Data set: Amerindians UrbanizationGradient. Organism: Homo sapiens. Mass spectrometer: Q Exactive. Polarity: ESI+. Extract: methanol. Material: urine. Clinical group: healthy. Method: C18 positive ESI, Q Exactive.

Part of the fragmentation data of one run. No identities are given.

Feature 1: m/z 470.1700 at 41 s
| m/z | rel. int. |
|---|---|
| 129.055 | 999 |
| 120.081 | 134 |
| 166.087 | 109 |
| 305.087 | 39 |
| 141.018 | 38 |
| 120.044 | 30 |

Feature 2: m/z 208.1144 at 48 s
| m/z | rel. int. |
|---|---|
| 162.055 | 999 |
| 208.114 | 453 |
| 190.050 | 58 |
| 94.065 | 51 |
| 163.059 | 48 |
| 146.060 | 47 |

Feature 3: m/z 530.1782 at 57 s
| m/z | rel. int. |
|---|---|
| 188.071 | 999 |
| 205.097 | 322 |
| 146.060 | 155 |
| 189.074 | 45 |

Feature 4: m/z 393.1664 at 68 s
| m/z | rel. int. |
|---|---|
| 188.071 | 999 |
| 205.097 | 267 |
| 146.060 | 162 |
| 189.074 | 58 |

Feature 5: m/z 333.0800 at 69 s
| m/z | rel. int. |
|---|---|
| 169.007 | 999 |
| 141.012 | 728 |
| 201.033 | 670 |
| 287.985 | 146 |
| 224.023 | 132 |
| 85.029 | 97 |
| 187.108 | 52 |
| 305.995 | 50 |
| 137.060 | 41 |
| 213.076 | 35 |
| 72.081 | 34 |
| 100.039 | 33 |
| 170.010 | 31 |
| 242.034 | 30 |

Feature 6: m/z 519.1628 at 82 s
| m/z | rel. int. |
|---|---|
| 105.034 | 999 |
| 180.066 | 463 |
| 164.071 | 331 |
| 190.050 | 48 |
| 340.103 | 45 |
| 188.071 | 41 |
| 220.097 | 36 |
| 106.037 | 34 |
| 163.039 | 33 |

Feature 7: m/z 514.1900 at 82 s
| m/z | rel. int. |
|---|---|
| 188.071 | 999 |
| 205.097 | 290 |
| 146.060 | 162 |
| 189.074 | 60 |

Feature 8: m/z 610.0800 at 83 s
| m/z | rel. int. |
|---|---|
| 397.071 | 999 |
| 254.034 | 891 |
| 210.044 | 587 |
| 236.023 | 545 |
| 188.071 | 437 |
| 415.082 | 399 |
| 327.102 | 228 |
| 192.033 | 166 |
| 205.097 | 147 |
| 228.055 | 116 |
| 351.065 | 96 |
| 398.074 | 94 |
| 189.074 | 70 |
| 146.060 | 66 |

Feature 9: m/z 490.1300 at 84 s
| m/z | rel. int. |
|---|---|
| 105.034 | 999 |
| 180.066 | 492 |
| 180.012 | 251 |
| 162.022 | 215 |
| 188.071 | 175 |
| 206.027 | 149 |
| 311.069 | 118 |
| 130.050 | 100 |
| 269.059 | 91 |
| 205.097 | 57 |
| 148.039 | 50 |
| 190.050 | 37 |
| 180.088 | 33 |

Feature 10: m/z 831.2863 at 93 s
| m/z | rel. int. |
|---|---|
| 259.075 | 999 |
| 277.086 | 717 |
| 567.177 | 273 |
| 344.129 | 182 |
| 160.028 | 80 |
| 206.049 | 72 |
| 479.198 | 70 |
| 192.033 | 59 |
| 523.187 | 51 |
| 142.018 | 50 |
| 260.079 | 43 |
| 260.058 | 36 |
| 116.002 | 36 |
| 568.180 | 36 |

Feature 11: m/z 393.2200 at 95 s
| m/z | rel. int. |
|---|---|
| 309.180 | 999 |
| 72.081 | 429 |
| 357.202 | 370 |
| 150.091 | 356 |
| 216.123 | 309 |
| 339.192 | 304 |
| 231.170 | 198 |
| 182.118 | 187 |
| 210.113 | 172 |
| 375.213 | 155 |
| 198.113 | 118 |
| 180.102 | 106 |
| 310.184 | 70 |
| 164.107 | 62 |

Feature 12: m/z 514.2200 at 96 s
| m/z | rel. int. |
|---|---|
| 233.085 | 999 |
| 250.111 | 592 |
| 137.060 | 529 |
| 173.081 | 337 |
| 155.070 | 295 |
| 234.088 | 44 |
| 109.065 | 38 |
| 127.076 | 31 |
